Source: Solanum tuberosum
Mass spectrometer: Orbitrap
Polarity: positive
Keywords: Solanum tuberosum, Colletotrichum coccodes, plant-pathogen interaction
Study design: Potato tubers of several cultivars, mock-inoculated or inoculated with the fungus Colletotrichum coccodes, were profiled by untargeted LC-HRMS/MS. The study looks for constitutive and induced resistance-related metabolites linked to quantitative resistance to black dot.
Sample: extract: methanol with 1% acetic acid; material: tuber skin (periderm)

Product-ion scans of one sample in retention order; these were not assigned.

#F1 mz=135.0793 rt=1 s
| m/z | rel. int. |
|---|---|
| 83.0247 | 3 |
| 84.0325 | 12 |
| 93.0453 | 100 |
| 94.0531 | 80 |
| 135.0792 | 65 |

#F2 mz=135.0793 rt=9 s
| m/z | rel. int. |
|---|---|
| 83.0247 | 4 |
| 84.0325 | 12 |
| 93.0453 | 100 |
| 94.0531 | 85 |
| 135.0792 | 65 |

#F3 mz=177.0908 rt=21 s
| m/z | rel. int. |
|---|---|
| 55.0187 | 22 |
| 55.0550 | 16 |
| 67.0551 | 18 |
| 69.0343 | 22 |
| 79.0549 | 38 |
| 81.0341 | 13 |
| 81.0704 | 14 |
| 91.0548 | 51 |
| 93.0702 | 32 |
| 95.0495 | 39 |
| 105.0701 | 30 |
| 107.0493 | 22 |
| 107.0858 | 19 |
| 115.0545 | 9 |
| 117.0701 | 25 |
| 119.0496 | 16 |
| 121.0287 | 13 |
| 121.0648 | 15 |
| 121.1014 | 14 |
| 129.0701 | 9 |
| 131.0855 | 82 |
| 133.0649 | 16 |
| 135.0439 | 9 |
| 135.0804 | 58 |
| 147.0802 | 11 |
| 149.0958 | 35 |
| 159.0803 | 34 |
| 177.0900 | 100 |

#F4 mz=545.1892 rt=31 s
| m/z | rel. int. |
|---|---|
| 56.9656 | 11 |
| 84.9603 | 12 |
| 131.0015 | 4 |
| 139.0068 | 4 |
| 143.0015 | 5 |
| 149.0120 | 4 |
| 155.0013 | 29 |
| 157.0169 | 8 |
| 161.0119 | 5 |
| 169.0170 | 17 |
| 173.0120 | 38 |
| 175.0278 | 4 |
| 185.0413 | 4 |
| 187.0274 | 14 |
| 191.0222 | 8 |
| 194.0786 | 5 |
| 195.0331 | 6 |
| 199.0277 | 4 |
| 211.0271 | 8 |
| 213.0426 | 9 |
| 217.0381 | 7 |
| 229.0381 | 4 |
| 245.0328 | 16 |
| 257.0324 | 22 |
| 263.0433 | 4 |
| 284.1099 | 100 |
| 315.0747 | 95 |
| 333.0854 | 5 |

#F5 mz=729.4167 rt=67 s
| m/z | rel. int. |
|---|---|
| 70.0658 | 8 |
| 303.2301 | 3 |
| 445.2435 | 10 |
| 457.2418 | 4 |
| 475.2534 | 23 |
| 514.4719 | 3 |
| 639.9012 | 3 |
| 729.4153 | 100 |

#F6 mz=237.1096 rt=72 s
| m/z | rel. int. |
|---|---|
| 82.0658 | 47 |
| 90.9772 | 3 |
| 100.0762 | 12 |
| 110.0600 | 3 |
| 111.0445 | 3 |
| 127.0867 | 4 |
| 158.9215 | 3 |
| 168.0171 | 2 |
| 172.9519 | 6 |
| 190.9633 | 3 |
| 191.1176 | 5 |
| 193.0827 | 3 |
| 209.1284 | 45 |
| 213.9218 | 4 |
| 213.9405 | 3 |
| 237.1089 | 100 |

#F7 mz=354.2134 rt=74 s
| m/z | rel. int. |
|---|---|
| 70.0660 | 11 |
| 113.0597 | 11 |
| 138.0908 | 6 |
| 241.1303 | 7 |
| 320.2793 | 7 |
| 336.2027 | 16 |
| 354.2142 | 100 |

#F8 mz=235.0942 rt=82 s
| m/z | rel. int. |
|---|---|
| 189.0547 | 92 |
| 217.0496 | 100 |
| 235.0939 | 32 |

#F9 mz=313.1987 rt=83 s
| m/z | rel. int. |
|---|---|
| 84.9602 | 11 |
| 152.0949 | 4 |
| 174.9003 | 4 |
| 192.9107 | 6 |
| 210.9214 | 6 |
| 248.9007 | 10 |
| 266.9107 | 15 |
| 273.7473 | 5 |
| 313.1982 | 100 |

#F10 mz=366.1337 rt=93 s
| m/z | rel. int. |
|---|---|
| 56.0065 | 5 |
| 82.9756 | 6 |
| 108.1453 | 5 |
| 173.0757 | 6 |
| 279.1014 | 12 |
| 289.8341 | 7 |
| 297.1114 | 51 |
| 315.1220 | 100 |
| 325.1067 | 18 |
| 343.1172 | 53 |

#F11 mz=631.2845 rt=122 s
| m/z | rel. int. |
|---|---|
| 65.0876 | 3 |
| 98.8836 | 3 |
| 216.2121 | 4 |
| 238.0837 | 16 |
| 447.2268 | 23 |
| 459.0242 | 3 |
| 473.2406 | 10 |
| 490.2688 | 4 |
| 516.2464 | 15 |
| 533.2738 | 19 |
| 631.2849 | 100 |

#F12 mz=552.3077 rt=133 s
| m/z | rel. int. |
|---|---|
| 107.0702 | 4 |
| 110.9150 | 5 |
| 114.1326 | 4 |
| 125.0714 | 8 |
| 126.0790 | 14 |
| 127.0870 | 6 |
| 134.0703 | 4 |
| 169.0970 | 12 |
| 205.0530 | 5 |
| 208.1216 | 6 |
| 291.1123 | 12 |
| 309.1809 | 8 |
| 534.2959 | 15 |
| 552.3077 | 100 |

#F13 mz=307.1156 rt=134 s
| m/z | rel. int. |
|---|---|
| 255.8832 | 5 |
| 307.1154 | 100 |

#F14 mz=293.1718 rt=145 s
| m/z | rel. int. |
|---|---|
| 91.0546 | 10 |
| 97.0371 | 3 |
| 100.1007 | 3 |
| 118.0652 | 9 |
| 120.0808 | 5 |
| 265.1332 | 7 |
| 293.1717 | 100 |

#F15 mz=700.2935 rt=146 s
| m/z | rel. int. |
|---|---|
| 124.8347 | 6 |
| 240.1013 | 8 |
| 296.7922 | 6 |
| 339.1440 | 10 |
| 412.1867 | 14 |
| 430.1978 | 77 |
| 474.2237 | 100 |
| 632.6999 | 7 |
| 700.2902 | 74 |

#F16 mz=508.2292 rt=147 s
| m/z | rel. int. |
|---|---|
| 57.0866 | 2 |
| 66.0132 | 3 |
| 120.0056 | 4 |
| 201.9129 | 3 |
| 238.0836 | 10 |
| 464.2029 | 16 |
| 490.2310 | 11 |
| 508.2303 | 100 |

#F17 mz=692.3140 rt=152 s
| m/z | rel. int. |
|---|---|
| 321.1306 | 4 |
| 339.1430 | 5 |
| 412.1885 | 5 |
| 430.1976 | 100 |
| 506.2138 | 6 |
| 616.2954 | 27 |
| 692.3115 | 55 |

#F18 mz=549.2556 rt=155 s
| m/z | rel. int. |
|---|---|
| 80.8951 | 4 |
| 91.9694 | 5 |
| 107.9078 | 4 |
| 202.1937 | 4 |
| 364.1758 | 9 |
| 382.1853 | 5 |
| 429.2114 | 6 |
| 455.2290 | 8 |
| 456.2127 | 22 |
| 473.2393 | 100 |
| 549.2558 | 73 |

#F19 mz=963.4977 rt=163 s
| m/z | rel. int. |
|---|---|
| 238.0832 | 7 |
| 448.2088 | 17 |
| 476.2396 | 4 |
| 492.2352 | 46 |
| 494.2505 | 100 |

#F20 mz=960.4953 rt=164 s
| m/z | rel. int. |
|---|---|
| 238.0835 | 14 |
| 471.2245 | 3 |
| 473.2392 | 6 |
| 476.2391 | 4 |
| 489.2353 | 76 |
| 490.2365 | 4 |
| 491.2452 | 6 |
| 492.2393 | 7 |
| 494.2503 | 100 |

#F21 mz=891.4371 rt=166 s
| m/z | rel. int. |
|---|---|
| 238.0836 | 7 |
| 422.1927 | 14 |
| 448.2087 | 28 |
| 492.2350 | 100 |

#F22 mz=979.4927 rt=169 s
| m/z | rel. int. |
|---|---|
| 238.0835 | 9 |
| 448.2088 | 46 |
| 492.2350 | 100 |
| 510.2448 | 73 |

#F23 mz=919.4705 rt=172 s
| m/z | rel. int. |
|---|---|
| 238.0843 | 11 |
| 448.2087 | 27 |
| 450.2242 | 74 |
| 492.2350 | 100 |

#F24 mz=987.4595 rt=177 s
| m/z | rel. int. |
|---|---|
| 238.0832 | 6 |
| 448.2085 | 35 |
| 474.2245 | 18 |
| 492.2349 | 100 |
| 518.2136 | 19 |

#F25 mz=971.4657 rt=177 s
| m/z | rel. int. |
|---|---|
| 238.0830 | 9 |
| 240.0996 | 4 |
| 448.2062 | 4 |
| 456.2134 | 3 |
| 474.2234 | 26 |
| 476.2401 | 100 |
| 492.2352 | 13 |
| 493.2399 | 10 |
| 518.2138 | 29 |

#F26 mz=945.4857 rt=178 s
| m/z | rel. int. |
|---|---|
| 238.0831 | 12 |
| 448.2084 | 34 |
| 476.2398 | 59 |
| 492.2346 | 100 |

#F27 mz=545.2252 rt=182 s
| m/z | rel. int. |
|---|---|
| 70.0661 | 7 |
| 200.0685 | 13 |
| 266.1149 | 6 |
| 291.1237 | 10 |
| 302.1171 | 4 |
| 320.1270 | 9 |
| 342.1339 | 7 |
| 360.1448 | 8 |
| 378.1532 | 9 |
| 451.1979 | 3 |
| 469.2106 | 100 |
| 541.9001 | 4 |
| 545.2216 | 32 |

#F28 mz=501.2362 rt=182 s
| m/z | rel. int. |
|---|---|
| 59.0500 | 10 |
| 99.8942 | 4 |
| 122.8794 | 4 |
| 238.0837 | 7 |
| 311.8044 | 4 |
| 471.2260 | 11 |
| 501.2363 | 100 |

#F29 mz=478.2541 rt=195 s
| m/z | rel. int. |
|---|---|
| 212.0675 | 17 |
| 251.2108 | 2 |
| 289.1763 | 15 |
| 460.2455 | 4 |
| 478.2552 | 100 |

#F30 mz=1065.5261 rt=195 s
| m/z | rel. int. |
|---|---|
| 93.0986 | 5 |
| 105.0151 | 5 |
| 128.8725 | 5 |
| 238.0838 | 10 |
| 399.0386 | 5 |
| 412.1877 | 8 |
| 430.1972 | 48 |
| 448.2074 | 18 |
| 474.2235 | 65 |
| 538.2762 | 100 |
| 550.1611 | 7 |
| 550.2393 | 85 |
